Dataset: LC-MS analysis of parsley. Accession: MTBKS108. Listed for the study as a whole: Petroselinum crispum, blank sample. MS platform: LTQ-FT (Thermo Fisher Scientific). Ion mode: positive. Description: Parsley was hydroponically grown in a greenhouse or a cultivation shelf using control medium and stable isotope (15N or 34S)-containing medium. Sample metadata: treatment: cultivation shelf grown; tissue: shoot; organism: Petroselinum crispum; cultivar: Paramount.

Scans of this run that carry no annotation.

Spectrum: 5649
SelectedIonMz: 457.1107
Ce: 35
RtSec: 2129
masses: [359.2245,439.1788]
heights: [28,1000]

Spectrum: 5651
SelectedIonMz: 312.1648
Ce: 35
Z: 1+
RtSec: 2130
masses: [150.1230,162.9275,294.7368]
heights: [21,31,1000]

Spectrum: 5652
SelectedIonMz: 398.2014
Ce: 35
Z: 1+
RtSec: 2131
masses: [130.9524,132.0535,135.0914,163.0867,164.0479,193.1135,200.9882,202.0613,213.1105,218.9853,220.0988,231.0195,237.0563,238.0516,243.0415,294.8598,295.9861,296.9196,329.1550,346.2856,347.1415,354.8604,364.3485,364.9624,366.2782,381.4567,382.1561,382.9083]
heights: [67,22,503,165,72,178,35,31,94,22,26,290,307,150,69,27,32,28,32,147,420,186,279,1000,66,31,193,223]

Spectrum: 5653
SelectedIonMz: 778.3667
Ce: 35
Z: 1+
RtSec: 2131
masses: [223.9553,350.2090,388.3076,416.3766,438.9402,449.1559,463.1671,466.3246,481.9462,482.6619,499.6586,529.9644,542.3204,570.4756,589.7479,608.1296,612.3065,615.0029,616.0777,653.4394,663.1112,691.6494,697.7219,706.3956,716.4429,732.4422,760.5014,761.4698,768.9848]
heights: [272,103,200,249,107,115,329,735,863,204,253,718,345,399,220,264,252,383,665,346,294,392,493,164,524,156,1000,99,379]

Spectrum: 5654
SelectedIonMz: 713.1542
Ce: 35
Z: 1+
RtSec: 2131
masses: [303.1262,345.1611,419.2067,447.1030,465.0331,533.2034,551.0583,592.9189,676.1650,694.3539,695.4123]
heights: [1000,92,23,21,547,51,188,23,29,43,51]

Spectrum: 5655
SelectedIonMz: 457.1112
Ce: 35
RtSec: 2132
masses: [359.2471,439.1432]
heights: [34,1000]

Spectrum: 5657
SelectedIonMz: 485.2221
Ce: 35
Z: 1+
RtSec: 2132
masses: [145.0804,146.9948,159.0718,162.9203,172.9278,190.9579,237.2769,269.1873,284.9806,287.2242,295.0633,302.8364,305.0317,308.8824,319.6958,320.3051,320.9814,323.3531,333.2788,334.8399,338.1969,338.9926,353.0735,363.4020,373.1980,392.9407,409.4355,416.0689,418.8482,422.1418,439.3334,449.1636,464.6709,466.2729,467.0770,468.0327]
heights: [90,804,32,170,93,191,28,38,29,105,45,223,434,491,28,166,949,90,44,107,67,1000,669,30,30,34,26,33,31,34,58,83,31,138,288,29]

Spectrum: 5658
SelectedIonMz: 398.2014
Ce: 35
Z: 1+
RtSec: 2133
masses: [131.0407,134.9867,162.9937,164.0924,193.0976,201.1797,213.0733,219.0392,231.0909,237.0489,238.1320,243.1525,295.0077,296.0527,329.2616,346.3940,347.1175,354.9272,364.3191,364.9629,366.2481,381.2754,382.2048,382.9801]
heights: [33,462,89,38,80,23,118,21,332,167,67,82,32,25,28,114,415,69,113,1000,46,21,94,200]

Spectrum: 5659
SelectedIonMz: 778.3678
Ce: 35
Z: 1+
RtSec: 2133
masses: [233.2746,271.1566,278.2674,362.2986,400.3839,421.2032,454.4198,546.5133,592.3828,601.5967,602.4092,616.4384,624.8422,640.7693,648.2637,657.5357,694.6054,698.4298,703.2890,705.9310,712.4409,724.2348,734.3112,748.4864,754.1399,760.0546]
heights: [582,156,114,174,358,470,377,166,188,63,205,456,250,362,215,105,836,120,844,292,205,188,601,182,878,1000]

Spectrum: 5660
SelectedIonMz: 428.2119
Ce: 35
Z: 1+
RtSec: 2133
masses: [134.9906,150.0358,213.0633,230.9778,243.1585,249.0472,282.1584,287.0722,295.0968,296.1140,307.3180,347.1078,364.8298,392.2094,409.1390,410.2509,418.4975]
heights: [376,35,115,182,77,22,73,25,1000,263,22,198,211,24,69,56,24]

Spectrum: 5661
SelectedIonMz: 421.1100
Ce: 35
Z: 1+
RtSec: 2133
masses: [335.1327,377.1646,403.2268]
heights: [25,1000,23]

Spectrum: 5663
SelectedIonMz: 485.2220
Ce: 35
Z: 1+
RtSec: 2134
masses: [145.0871,146.8563,155.1273,163.0088,173.0965,181.0152,191.0422,241.0470,259.1094,269.0643,284.7620,287.1603,303.1480,305.1729,306.1217,307.2375,308.3531,309.0201,320.3385,321.0789,323.1054,333.2045,338.8314,349.2200,352.4275,353.1485,396.1648,408.1802,425.2326,432.7053,439.0590,464.9788,466.8730,467.6688,468.9978,476.3651]
heights: [21,788,30,189,49,27,185,22,25,27,45,109,91,273,21,37,85,426,233,814,264,64,1000,21,23,538,26,34,32,29,24,33,385,61,57,45]

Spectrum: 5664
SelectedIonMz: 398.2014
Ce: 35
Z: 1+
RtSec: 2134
masses: [131.0312,134.9860,162.9513,164.0297,193.1114,213.0886,230.9783,237.0134,238.1278,243.1055,297.1246,329.0262,347.1335,354.7452,365.0742,366.2279,382.2660,383.0351]
heights: [20,500,51,37,57,125,375,98,54,76,21,31,419,66,1000,43,147,160]

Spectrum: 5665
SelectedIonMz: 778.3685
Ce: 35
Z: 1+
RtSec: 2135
masses: [278.2922,287.1303,314.2711,320.1120,331.9459,335.4014,356.3656,362.0314,396.9927,398.2474,411.3098,444.3694,483.7941,490.1306,518.3447,530.3047,538.5493,540.3982,581.2557,591.3047,594.3909,598.6908,599.3012,616.6804,646.1427,653.4056,657.3387,658.3148,675.9525,696.5793,708.4656,712.6209,730.1589,733.6148,740.4406,760.4767]
heights: [216,100,431,175,437,315,192,199,386,193,65,175,178,52,341,755,122,103,87,263,343,196,211,185,529,205,171,239,108,155,237,434,366,1000,171,364]

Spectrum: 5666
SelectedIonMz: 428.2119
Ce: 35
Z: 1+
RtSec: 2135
masses: [135.0232,150.1643,169.1589,179.1094,186.9554,213.0074,229.0680,230.9758,243.0020,249.0356,265.0748,266.1305,282.3176,283.0847,287.1898,289.9038,295.1017,296.1934,307.2702,312.2929,325.1592,329.0797,346.0811,347.0354,363.2525,364.8937,367.9231,375.0270,379.1970,383.1164,384.2563,391.2204,405.1055,409.3595,410.2547,418.4151]
heights: [1000,46,38,31,39,278,49,383,278,39,63,88,77,35,39,78,939,376,54,83,32,75,35,564,47,543,32,36,42,36,38,32,50,53,288,83]

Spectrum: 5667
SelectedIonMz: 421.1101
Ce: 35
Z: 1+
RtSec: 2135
masses: [335.2582,377.2674]
heights: [33,1000]

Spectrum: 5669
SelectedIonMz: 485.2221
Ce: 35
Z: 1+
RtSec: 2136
masses: [144.9089,146.8172,162.8733,172.9692,176.9558,191.0651,286.9330,302.9615,305.0991,308.9199,319.6685,320.8635,332.8788,338.3351,339.0117,353.0293,356.0822,418.9924,450.9094,459.6931,466.7838,467.3997,468.2829,476.3641]
heights: [89,825,197,80,36,194,74,136,216,622,93,908,22,219,1000,395,24,23,39,26,163,86,39,49]

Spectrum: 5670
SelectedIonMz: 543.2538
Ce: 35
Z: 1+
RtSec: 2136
masses: [161.0358,410.1229,506.9205,508.0906,525.1600]
heights: [1000,23,24,53,42]

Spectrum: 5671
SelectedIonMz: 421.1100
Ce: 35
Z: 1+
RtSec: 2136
masses: [377.1639]
heights: [1000]

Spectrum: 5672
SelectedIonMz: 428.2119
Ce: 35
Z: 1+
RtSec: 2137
masses: [126.9402,135.0509,168.9321,179.0660,212.9814,221.2194,230.9926,243.1154,248.9438,265.1230,266.1734,269.1774,276.9512,281.2145,282.2608,288.3019,295.1860,296.1971,307.3466,312.2608,329.0833,342.2089,346.9921,359.0020,364.9117,367.2244,382.3473,383.2220,384.3716,392.2119,393.1422,409.2161,410.2434,411.1313,416.9161,419.1667]
heights: [33,1000,60,24,413,34,531,188,39,75,51,49,26,43,50,38,787,167,33,57,127,42,626,28,903,27,38,32,39,60,67,161,120,96,41,47]

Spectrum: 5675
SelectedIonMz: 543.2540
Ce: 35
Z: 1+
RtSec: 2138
masses: [160.9881,507.1432,525.2386]
heights: [1000,24,23]

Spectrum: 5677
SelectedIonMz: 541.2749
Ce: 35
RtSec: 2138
masses: [161.0119,244.9917,274.0234,295.1721,349.1821,363.0616,365.0095,380.9503,385.2305,409.2006,412.3325,420.3843,428.2446,443.8849,452.7962,461.5236,463.3936,474.6619,476.7656,479.2354,488.3054,495.1769,505.4075,507.2986,509.7360,522.9110,524.0226,526.1333,526.8726,527.5572,529.7452,532.0351]
heights: [1000,33,31,32,32,100,120,31,36,35,23,49,35,43,34,26,53,21,22,25,28,144,45,30,64,354,22,31,101,131,56,24]

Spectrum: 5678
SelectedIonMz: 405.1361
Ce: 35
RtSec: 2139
masses: [319.2901,361.1823]
heights: [53,1000]

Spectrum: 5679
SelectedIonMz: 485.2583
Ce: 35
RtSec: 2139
masses: [144.1913,145.0796,147.0028,158.9631,162.9687,173.0779,191.2165,285.0034,287.0551,299.7777,301.8664,303.0060,305.0428,306.1412,308.7657,320.2920,320.9490,321.9021,322.9644,337.2449,338.9664,353.0665,363.1241,377.2145,386.3427,406.3936,409.4284,425.0012,431.1317,460.1075,466.2304,467.2911,475.9535]
heights: [53,121,683,59,250,59,115,21,83,28,36,197,303,37,675,219,1000,36,208,35,994,405,23,37,33,29,20,20,28,23,38,213,60]

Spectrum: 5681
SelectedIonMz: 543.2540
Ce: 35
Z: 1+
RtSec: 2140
masses: [160.9794,508.2420]
heights: [1000,30]

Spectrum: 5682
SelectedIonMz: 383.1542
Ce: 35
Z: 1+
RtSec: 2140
masses: [131.1312,134.9900,199.1055,201.1226,205.2490,219.0300,221.0977,231.1230,236.2342,248.1994,248.8161,255.0841,262.1584,268.1517,276.1917,281.2469,294.8531,300.2018,309.2924,319.3581,323.0417,337.1215,338.7649,341.9924,342.6922,346.0072,347.3169,349.2140,351.1960,353.3288,359.7462,363.3020,365.1985,366.2097,368.3188,374.1827]
heights: [59,88,45,132,78,64,502,105,69,136,43,42,203,471,73,110,137,82,119,115,206,167,94,43,66,140,358,109,76,147,53,120,1000,211,53,369]

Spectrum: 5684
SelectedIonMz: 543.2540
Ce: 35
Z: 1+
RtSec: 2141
masses: [161.0009,162.1327,526.2377]
heights: [1000,134,27]

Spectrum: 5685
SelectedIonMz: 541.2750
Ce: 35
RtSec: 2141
masses: [161.0415,273.1920,351.9323,363.1541,364.2292,365.1859,379.2598,380.7780,394.9998,409.3043,419.0948,439.0526,464.4041,476.0845,487.6855,493.3694,495.2094,505.1967,515.7897,518.7001,522.5903,523.3206,526.9234,527.5587]
heights: [1000,22,44,122,53,55,36,33,45,31,41,43,26,34,255,25,54,35,34,29,57,169,125,79]

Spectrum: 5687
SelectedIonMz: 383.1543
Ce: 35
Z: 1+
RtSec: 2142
masses: [135.1361,140.9364,203.0092,206.9565,219.2608,221.0527,233.0246,248.1906,249.3006,258.1727,259.1087,262.2772,268.1739,272.8660,275.2635,279.1682,282.9830,292.1212,294.9346,300.2536,302.8533,311.9550,317.2704,321.3762,323.3803,331.9589,335.1693,336.7574,339.1805,341.0240,347.1546,349.1416,360.2572,365.2904,367.9239,374.3189]
heights: [74,45,62,55,41,200,94,82,38,36,75,36,654,37,55,43,48,34,48,50,41,53,117,46,87,105,46,52,39,115,77,379,35,1000,52,93]

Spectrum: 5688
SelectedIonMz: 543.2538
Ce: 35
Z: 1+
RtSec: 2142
masses: [160.9917,162.0352,526.1380]
heights: [1000,179,41]

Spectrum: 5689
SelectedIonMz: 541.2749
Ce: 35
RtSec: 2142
masses: [160.9580,306.1703,327.3585,363.1048,364.1463,365.1036,379.1623,394.4205,395.4711,403.4305,405.2148,416.1513,419.3835,420.3110,423.3700,451.2913,453.4183,469.4477,475.9358,481.4191,486.6980,487.3563,487.9800,495.0397,497.0896,505.1281,506.2962,506.9481,509.5495,512.7877,518.1308,523.2358,524.3889,527.1145,527.8817,531.9632]
heights: [1000,22,22,115,84,75,57,47,22,41,40,25,32,64,35,25,22,55,40,66,29,72,111,124,39,37,22,21,41,26,31,210,29,201,60,86]

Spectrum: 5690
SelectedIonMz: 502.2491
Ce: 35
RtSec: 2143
masses: [188.9253,217.1031,249.2028,254.2169,303.0949,320.8078,321.9179,325.3411,337.3260,338.0710,340.2491,342.7241,355.3015,369.7396,370.3870,374.9895,389.2507,392.7526,404.2138,408.3036,411.2659,412.4131,433.2948,435.8083,439.0290,448.5013,456.3098,464.2790,470.8382,471.7845,474.3638,483.4051,484.2562,485.3210,486.5490,493.0733]
heights: [92,72,91,85,120,458,142,76,193,157,258,90,227,137,193,108,262,70,85,77,147,80,73,151,75,85,290,151,128,337,154,176,1000,186,101,253]

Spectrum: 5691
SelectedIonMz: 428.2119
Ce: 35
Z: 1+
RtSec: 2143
masses: [134.9803,136.0223,145.0231,162.9183,194.8874,207.9478,214.1243,223.1982,225.0591,231.1380,232.0786,242.9553,258.2401,258.9976,267.8896,280.0223,280.7788,283.0771,294.8699,301.1516,342.0256,348.4145,355.1810,356.7281,366.0747,385.1672,393.2735,411.3176,412.4207,413.0696,420.4428]
heights: [82,45,57,77,110,38,25,22,660,43,26,22,37,34,55,114,1000,245,88,144,22,24,82,227,109,24,21,87,283,87,46]

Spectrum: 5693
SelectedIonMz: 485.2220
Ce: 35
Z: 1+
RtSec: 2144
masses: [144.0872,145.0632,148.1556,163.0650,189.1736,285.9542,291.2025,306.1965,307.2968,309.8358,321.1417,322.0571,322.9929,323.9074,329.0818,339.1201,340.0156,343.2719,353.9373,355.3402,357.2839,371.1743,395.9067,414.4644,419.9021,422.4600,423.1283,440.3007,442.0090,443.5039,450.1643,453.8747,466.4720,467.7652,468.4928,477.0008]
heights: [88,86,101,156,85,68,94,95,85,193,393,280,70,99,76,1000,188,62,138,74,95,65,110,92,61,126,134,106,156,93,65,158,99,562,474,207]

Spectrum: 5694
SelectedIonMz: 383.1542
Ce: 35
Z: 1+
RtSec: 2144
masses: [115.9728,145.1015,156.0326,159.1370,161.0053,194.8241,203.9864,206.9541,210.1785,219.1575,221.1019,229.1573,239.8546,248.2692,256.2306,260.8764,266.8389,268.1832,272.2745,287.2278,291.2733,293.2750,294.0553,317.3531,321.1602,337.2091,338.3065,339.1088,342.0325,347.3846,348.9106,359.7195,364.7150,365.3701,366.0931,373.6671]
heights: [35,39,83,50,32,30,39,54,31,57,204,94,42,39,32,31,27,1000,51,67,66,59,37,33,80,63,41,29,101,153,53,56,434,440,91,143]

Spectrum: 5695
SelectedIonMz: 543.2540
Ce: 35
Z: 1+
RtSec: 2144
masses: [160.9925,162.0905]
heights: [1000,74]

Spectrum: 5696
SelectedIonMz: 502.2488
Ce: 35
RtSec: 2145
masses: [197.1134,225.0411,309.0265,312.1401,320.9950,322.3149,327.1277,336.3788,338.1727,339.2633,355.2965,356.9341,363.2119,364.3310,371.3095,372.0927,381.1108,395.9247,410.2269,421.2119,427.4177,433.5064,440.2976,441.4830,442.3986,445.1882,449.0746,453.2618,456.3007,457.7123,458.4892,465.2505,472.3654,484.3046,489.8041,492.8501]
heights: [81,177,106,78,181,109,103,124,210,82,227,111,158,112,123,86,82,245,178,163,150,160,197,81,138,101,313,262,126,113,228,131,170,1000,161,286]

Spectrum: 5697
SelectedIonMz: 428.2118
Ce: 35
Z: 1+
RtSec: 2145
masses: [135.0827,136.0351,144.9560,162.9190,194.9375,214.1123,224.9907,230.9379,232.0783,250.1022,250.7836,258.1035,259.0061,265.1050,279.1473,280.1733,280.8387,283.1158,294.2981,295.0363,301.1138,309.1375,348.1944,355.1788,356.8004,365.4444,366.1771,395.8283,411.3648,412.2840,412.9227,420.6895]
heights: [83,48,25,77,98,28,748,28,22,28,126,29,53,24,28,123,1000,220,22,87,161,20,34,51,301,70,34,31,100,161,131,59]

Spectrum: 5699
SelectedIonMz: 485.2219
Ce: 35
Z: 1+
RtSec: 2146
masses: [144.9311,146.9254,148.1237,162.0825,170.0423,232.0928,251.3090,253.0390,286.0630,287.0195,302.8925,308.0377,309.9702,316.9466,318.6626,320.8427,322.0004,324.3719,335.1297,339.0077,339.9292,359.3682,378.3137,386.7771,405.3715,418.3767,420.1125,432.0688,442.4173,450.0463,467.3633,468.2136,468.9159,470.3936,471.2214,474.5252]
heights: [168,424,224,79,175,118,106,80,159,140,87,165,457,107,79,343,565,129,155,981,501,75,70,91,87,250,141,118,76,112,225,1000,301,405,100,162]

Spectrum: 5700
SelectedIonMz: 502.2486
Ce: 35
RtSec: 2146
masses: [163.1769,189.0368,252.9864,266.0208,276.2395,277.2806,289.9461,302.2065,308.2213,312.8452,314.1566,319.7580,322.2175,326.2022,338.2806,339.2131,340.1486,355.2619,357.2946,369.9037,371.1566,373.3097,396.3131,414.1437,415.3467,424.9858,427.2111,429.4742,438.5181,441.3409,445.2283,484.1055,484.7962,485.4007,487.1383,492.7580]
heights: [72,90,68,98,103,167,60,147,65,125,65,239,173,173,207,87,331,88,63,174,107,93,111,92,70,115,534,107,81,132,120,1000,84,513,83,571]
